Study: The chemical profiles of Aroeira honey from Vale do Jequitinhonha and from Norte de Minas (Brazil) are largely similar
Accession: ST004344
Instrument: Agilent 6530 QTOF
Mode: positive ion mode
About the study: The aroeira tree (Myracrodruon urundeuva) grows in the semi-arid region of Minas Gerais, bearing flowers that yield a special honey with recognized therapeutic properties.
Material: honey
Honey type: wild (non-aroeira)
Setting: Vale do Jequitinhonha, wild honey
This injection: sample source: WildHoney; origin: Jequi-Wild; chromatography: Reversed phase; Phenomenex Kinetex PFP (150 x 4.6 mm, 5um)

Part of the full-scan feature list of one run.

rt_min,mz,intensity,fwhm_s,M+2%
9.90,114.067,9.0e2,14,-
9.90,477.818,1.1e3,6,-
9.90,237.112,1.0e3,4,-
9.90,123.118,9.9e2,10,-
9.90,133.063,9.4e2,7,-
9.90,273.092,9.1e2,5,-
9.91,365.099,9.4e2,5,-
9.92,131.086,3.2e3,4,-
9.92,369.156,1.8e3,10,-
9.92,372.222,1.7e3,4,-
9.92,167.108,1.3e3,6,-
9.92,251.092,1.1e3,5,-
9.92,145.103,1.0e3,12,-
9.92,153.138,9.5e2,5,-
9.92,153.056,9.3e2,7,-
9.92,473.826,9.1e2,9,-
9.93,307.116,2.1e3,6,-
9.93,125.097,1.6e3,10,-
9.93,279.162,1.1e3,8,-
9.93,217.107,1.0e3,12,-
9.93,234.149,9.9e2,27,-
9.93,227.129,8.7e2,8,-
9.94,191.107,2.3e3,5,-
9.94,161.062,1.4e3,4,-
9.94,251.088,1.3e3,6,-
9.94,165.091,9.7e2,10,-
9.94,107.049,9.1e2,16,-
9.94,141.057,8.9e2,3,-
9.95,142.122,2.4e3,6,-
9.95,135.081,1.2e3,5,-
9.95,355.196,1.0e3,5,-
9.95,150.113,9.6e2,8,-
9.95,351.095,1.7e3,7,-
9.95,183.104,1.4e3,4,-
9.95,194.118,1.1e3,10,-
9.95,465.192,1.0e3,5,-
9.95,111.091,1.0e3,2,-
9.95,210.117,9.8e2,4,-
9.95,153.092,9.0e2,13,-
9.96,382.148,1.2e3,16,-
9.96,170.118,1.2e3,6,-
9.96,263.089,1.1e3,3,-
9.96,162.111,1.1e3,16,-
9.96,337.090,1.0e3,5,-
9.96,446.798,9.2e2,16,-
9.97,123.082,1.6e3,2,-
9.97,116.071,9.6e2,6,-
9.97,245.080,9.5e2,3,-
9.98,111.045,2.7e3,4,-
9.98,267.116,1.6e3,8,-
9.98,233.135,1.0e3,11,-
9.98,311.140,9.5e2,8,-
9.98,122.057,9.4e2,14,-
9.98,387.104,9.3e2,3,-
9.98,105.032,8.9e2,4,-
9.98,289.130,8.8e2,4,-
9.99,207.100,2.7e3,5,-
9.99,138.966,8.9e2,13,-
10.00,333.157,1.9e3,9,-
10.00,186.149,1.4e3,23,-
10.00,226.143,1.1e3,5,-
10.00,348.085,9.0e2,16,-
10.01,391.159,1.4e3,5,-
10.01,261.130,1.5e3,15,-
10.01,439.152,1.4e3,6,-
10.01,292.173,1.3e3,2,-
10.01,259.152,1.3e3,3,-
10.01,149.063,1.3e3,3,-
10.01,365.152,1.2e3,13,-
10.01,305.158,1.0e3,9,-
10.02,122.131,9.4e2,5,-
10.02,264.086,8.8e2,5,-
10.03,923.013,3.3e3,235,-
10.03,167.071,2.2e3,4,-
10.03,223.097,1.2e3,3,-
10.03,517.223,1.0e3,5,-
10.03,289.159,1.0e3,6,-
10.03,289.125,9.5e2,4,-
10.03,120.907,9.1e2,21,-
10.03,152.982,8.8e2,11,-
10.03,132.103,8.8e2,9,-
10.04,244.942,2.1e3,23,-
10.04,304.189,1.3e3,6,-
10.04,292.175,1.2e3,5,-
10.04,135.045,1.0e3,7,-
10.05,329.173,1.9e3,134,-
10.05,234.152,1.1e3,4,-
10.05,273.183,9.6e2,15,-
10.05,207.101,8.8e2,5,-
10.06,549.214,1.4e3,18,-
10.06,373.043,1.3e3,5,-
10.06,201.126,1.1e3,15,-
10.06,349.186,1.1e3,5,-
10.06,363.116,9.4e2,8,-
10.07,111.091,1.0e3,9,-
10.07,175.116,9.6e2,6,-
10.08,127.039,3.0e3,7,-
10.08,151.075,2.7e3,5,-
10.08,211.097,2.5e3,4,-
10.08,147.045,2.1e3,4,-
10.08,265.024,1.5e3,33,-
10.08,387.163,1.4e3,4,-
10.08,119.050,1.4e3,5,-
10.08,426.159,9.5e2,4,-
10.08,128.144,9.2e2,35,-
10.09,279.162,1.0e3,4,-
10.09,137.096,9.2e2,4,-
10.10,269.130,2.0e3,5,-
10.10,259.153,1.4e3,12,-
10.10,110.070,1.3e3,6,-
10.10,273.095,1.2e3,5,-
10.10,116.071,8.8e2,7,-
10.10,353.305,8.8e2,6,-
10.11,351.178,1.7e3,7,-
10.11,123.082,1.2e3,4,-
10.11,105.035,1.1e3,11,-
10.11,167.035,1.0e3,14,-
10.12,351.098,2.4e3,22,-
10.12,388.130,1.3e3,13,-
10.12,382.151,1.1e3,10,-
10.12,327.139,1.1e3,6,-
10.12,339.137,9.9e2,6,-
10.12,134.943,9.7e2,5,-
10.12,245.079,1.2e3,7,-
10.12,123.119,9.5e2,3,-
10.12,126.948,9.3e2,15,-
10.12,163.039,9.1e2,24,-
10.13,277.106,1.3e3,5,-
10.13,116.932,1.3e3,12,-
10.13,207.033,1.1e3,7,-
10.13,349.179,1.1e3,12,-
10.14,476.305,1.5e3,5,-
10.14,287.144,1.2e3,4,-
10.14,426.166,9.6e2,3,-
10.14,193.930,9.1e2,5,-
10.15,459.282,1.7e3,5,-
10.15,303.145,1.4e3,9,-
10.15,365.158,1.2e3,8,-
10.15,357.155,1.1e3,9,-
10.15,359.168,1.1e3,7,-
10.15,363.109,1.0e3,5,-
10.15,195.066,9.0e2,5,-
10.16,343.138,2.7e3,4,-
10.16,547.200,2.1e3,7,-
10.16,144.103,1.2e3,5,-
10.17,315.157,1.8e3,14,-
10.17,267.115,1.7e3,10,-
10.17,127.074,1.6e3,6,-
10.17,261.127,1.5e3,11,-
10.17,377.178,1.3e3,13,-
10.17,453.171,8.8e2,5,-
10.17,313.176,8.7e2,13,-
10.17,227.111,2.8e3,8,-
10.17,162.092,2.4e3,6,-
10.17,150.127,1.2e3,12,-
10.17,153.139,8.8e2,6,-
10.18,180.102,3.2e3,5,-
10.18,162.093,3.2e3,3,-
10.18,211.028,1.9e3,5,-
10.18,112.076,1.8e3,5,-
10.18,162.112,1.1e3,6,-
10.18,138.094,1.1e3,5,-
10.19,418.243,3.3e3,5,-
10.19,114.067,1.2e3,6,-
10.19,170.996,1.1e3,26,-
10.19,271.086,9.8e2,4,-
10.20,209.116,3.0e3,5,-
10.20,495.242,1.4e3,5,-
10.20,135.044,1.2e3,21,-
10.20,277.072,9.6e2,3,-
10.20,217.044,8.9e2,7,-
10.21,369.191,3.1e3,24,-
10.21,347.121,2.5e3,22,-
10.21,391.286,1.4e3,29,-
10.21,137.060,1.4e3,5,-
10.21,111.087,1.2e3,7,-
10.22,234.077,2.4e3,5,-
10.22,329.172,1.9e3,12,-
10.22,371.167,1.9e3,15,-
10.22,517.229,1.8e3,8,-
10.22,487.215,9.8e2,8,-
10.22,382.152,9.2e2,6,-
10.22,333.172,3.1e3,6,-
10.22,279.161,1.4e3,15,-
10.22,414.270,1.3e3,28,-
10.22,382.146,1.3e3,12,-
10.22,344.207,8.9e2,3,-
10.22,348.090,8.7e2,6,-
10.24,373.148,1.7e3,5,-
10.24,105.036,9.9e2,13,-
10.24,471.154,9.3e2,19,-
10.25,249.110,1.8e3,6,-
10.25,211.132,1.6e3,7,-
10.25,283.110,1.6e3,5,-
10.25,167.109,1.1e3,10,-
10.25,370.196,8.8e2,12,-
10.25,353.303,8.8e2,3,-
10.26,198.079,2.0e3,3,-
10.26,197.070,1.8e3,4,-
10.26,273.182,1.2e3,20,-
10.26,441.226,1.1e3,7,-
10.26,217.106,1.1e3,15,-
10.26,135.081,9.8e2,23,-
10.27,149.061,1.7e3,13,-
10.27,197.073,1.3e3,4,-
10.27,109.077,1.3e3,9,-
10.27,244.945,1.2e3,3,-
10.27,223.065,9.8e2,24,-
10.28,411.156,3.3e3,4,-
10.28,347.085,3.3e3,36,-
10.28,111.045,1.7e3,10,-
10.28,245.079,1.3e3,9,-
10.28,426.164,1.3e3,15,-
10.28,273.188,1.2e3,6,-
10.28,223.097,1.1e3,12,-
10.28,204.889,9.9e2,17,-
10.28,309.097,1.8e3,3,-
10.28,126.948,1.0e3,5,-
10.28,345.155,9.8e2,4,-
10.28,152.982,9.5e2,4,-
10.28,273.097,9.2e2,5,-
10.28,167.069,9.1e2,7,-
10.29,189.128,2.9e3,5,-
10.29,139.041,2.7e3,4,-
10.29,241.944,2.6e3,151,-
10.29,161.132,1.8e3,5,-
10.29,265.025,1.5e3,20,-
10.29,135.118,1.5e3,5,-
10.29,317.121,1.5e3,17,-
10.29,129.104,1.3e3,4,-
10.29,133.101,1.2e3,9,-
10.29,122.055,1.0e3,16,-
10.30,387.159,2.0e3,4,-
10.30,303.149,1.7e3,14,-
10.30,427.158,1.3e3,10,-
10.30,305.158,1.3e3,10,-
10.30,344.205,1.2e3,3,-
10.30,309.124,1.0e3,15,-
10.31,388.129,1.5e3,3,-
10.31,287.142,9.3e2,6,-
10.32,114.067,1.2e3,8,-
10.32,170.998,1.2e3,13,-
10.32,399.223,1.2e3,4,-
10.32,216.978,1.1e3,10,-
10.32,349.183,1.1e3,5,-
10.32,447.166,1.1e3,5,-
10.32,213.081,1.1e3,8,-
10.32,151.115,1.0e3,3,-
10.32,943.991,1.0e3,65,-
10.32,363.115,9.8e2,14,-
10.32,365.179,9.4e2,5,-
10.33,391.210,3.3e3,5,-
10.33,311.144,1.4e3,6,-
10.33,116.932,1.2e3,11,-
10.33,416.250,1.1e3,6,-
10.33,387.164,2.4e3,5,-
10.33,127.073,1.7e3,17,-
10.33,109.071,1.3e3,19,-
10.33,150.129,1.2e3,6,-
10.33,343.138,1.1e3,7,-
10.34,273.093,1.2e3,5,-
10.34,315.196,1.2e3,3,-
10.34,449.182,1.1e3,5,-
10.34,325.125,9.1e2,6,-
10.35,153.139,1.2e3,7,-
10.35,435.182,1.1e3,4,-
10.36,367.173,1.4e3,5,-
10.37,109.029,2.6e3,9,-
10.37,352.098,9.8e2,4,-
10.37,413.173,9.4e2,5,-
10.37,359.166,9.3e2,5,-
10.38,144.101,8.8e2,13,-
10.39,304.191,2.0e3,5,-
10.39,181.121,1.2e3,6,-
10.39,138.096,9.3e2,7,-
10.39,234.151,8.8e2,9,-
10.39,105.037,8.7e2,3,-
10.39,215.128,9.2e2,11,-
10.40,388.129,9.9e2,3,-
10.41,165.128,2.0e3,8,-
10.41,120.082,2.0e3,18,-
10.41,161.133,1.5e3,7,-
10.41,460.162,9.2e2,3,-
10.42,309.130,2.1e3,6,-
10.42,377.122,1.3e3,5,-
10.42,147.046,9.6e2,5,-
10.43,315.156,2.0e3,11,-
10.43,403.136,1.5e3,3,-
10.43,449.791,9.0e2,10,-
10.44,149.059,1.6e3,10,-
10.44,163.116,1.3e3,6,-
10.44,301.206,1.2e3,8,-
10.44,308.088,1.1e3,4,-
10.44,229.016,1.5e3,7,-
10.44,285.224,1.5e3,6,-
10.44,353.303,1.1e3,10,-
10.44,153.138,9.5e2,13,-
10.45,287.113,2.0e3,8,-
10.45,520.332,1.8e3,4,-
10.45,387.132,1.6e3,4,-
10.45,312.167,1.6e3,6,-
10.45,133.103,1.1e3,15,-
10.45,369.062,8.8e2,4,-
10.46,335.102,2.1e3,35,-
10.46,219.060,2.0e3,9,-
10.46,150.127,1.4e3,13,-
10.46,437.185,1.4e3,3,-
10.46,303.144,1.3e3,6,-
10.46,307.113,1.2e3,2,-
10.46,131.086,1.2e3,8,-
10.46,184.083,1.1e3,8,-
10.46,122.128,1.0e3,8,-
10.46,407.223,9.4e2,5,-
10.46,316.160,8.7e2,4,-
10.47,195.033,3.2e3,7,-
10.47,121.101,2.9e3,8,-
10.47,197.069,1.7e3,8,-
10.47,211.005,1.6e3,6,-
10.47,133.065,1.5e3,7,-
10.47,235.026,1.4e3,8,-
10.47,139.077,1.3e3,14,-
10.47,313.173,1.3e3,9,-
10.47,226.153,1.3e3,5,-
10.47,111.082,1.2e3,4,-
10.47,263.099,1.1e3,2,-
10.47,116.935,1.0e3,5,-
10.48,151.077,2.6e3,5,-
10.48,119.087,2.4e3,10,-
10.48,105.070,2.3e3,10,-
10.48,315.157,2.0e3,17,-
10.48,145.100,1.9e3,7,-
10.48,171.116,1.8e3,7,-
10.48,373.150,1.7e3,7,-
10.48,194.117,1.4e3,4,-
10.48,328.146,1.3e3,4,-
10.48,299.071,1.3e3,5,-
10.48,156.094,1.3e3,4,-
10.48,137.059,1.2e3,11,-
10.48,132.099,1.0e3,7,-
10.48,205.053,1.0e3,6,-
10.48,117.071,9.0e2,8,-
10.49,369.153,3.2e3,10,-
10.49,145.103,2.3e3,7,-
10.49,125.060,2.1e3,5,-
10.49,138.091,2.1e3,9,-
10.49,293.125,1.7e3,5,-
10.49,251.121,1.5e3,3,-
10.49,139.008,1.1e3,11,-
10.49,147.079,9.9e2,11,-
10.49,245.080,1.6e3,5,-
10.49,367.067,1.5e3,38,-
10.49,124.992,1.4e3,10,-
10.49,345.149,1.4e3,9,-
10.49,328.142,1.4e3,4,-
10.49,393.297,1.4e3,19,-
10.49,111.086,1.2e3,10,-
10.49,214.047,9.8e2,6,-
10.50,539.267,1.5e3,3,-
10.51,200.060,2.8e3,9,-
10.51,285.123,2.7e3,7,-
10.51,199.064,1.4e3,7,-
10.51,388.135,1.3e3,7,-
10.51,289.128,1.2e3,8,-
10.51,322.201,1.0e3,4,-
10.51,227.114,8.9e2,8,-
10.52,399.142,1.3e3,4,-
10.52,213.078,1.3e3,10,-
10.52,363.111,9.6e2,4,-
10.52,183.095,9.0e2,4,-
10.53,335.099,2.1e3,6,-
10.53,207.100,1.4e3,5,-
10.53,179.107,1.1e3,8,-
10.53,307.117,1.0e3,5,-
10.53,116.931,9.7e2,4,-
10.54,167.036,1.5e3,12,-
10.54,269.132,1.1e3,8,-
10.54,377.217,1.1e3,8,-
10.54,232.060,1.0e3,4,-
10.54,122.133,9.9e2,4,-
10.55,449.182,2.5e3,6,-
10.55,197.049,2.5e3,6,-
10.55,161.060,2.0e3,25,-
10.55,279.120,1.8e3,5,-
10.55,365.183,1.4e3,4,-
10.55,204.073,1.0e3,6,-
10.55,370.154,8.7e2,4,-
10.55,139.112,3.0e3,7,-
10.55,487.216,1.4e3,5,-
10.56,351.181,3.1e3,5,-
10.56,179.143,2.4e3,26,-
10.56,387.165,2.3e3,6,-
10.56,427.155,1.3e3,5,-
10.56,404.230,1.2e3,4,-
10.56,305.152,1.2e3,8,-
10.56,311.142,1.2e3,9,-
10.56,197.118,1.1e3,3,-
10.56,348.088,1.0e3,17,-
10.56,216.980,9.9e2,10,-
10.56,471.152,9.4e2,6,-
10.56,143.062,8.9e2,5,-
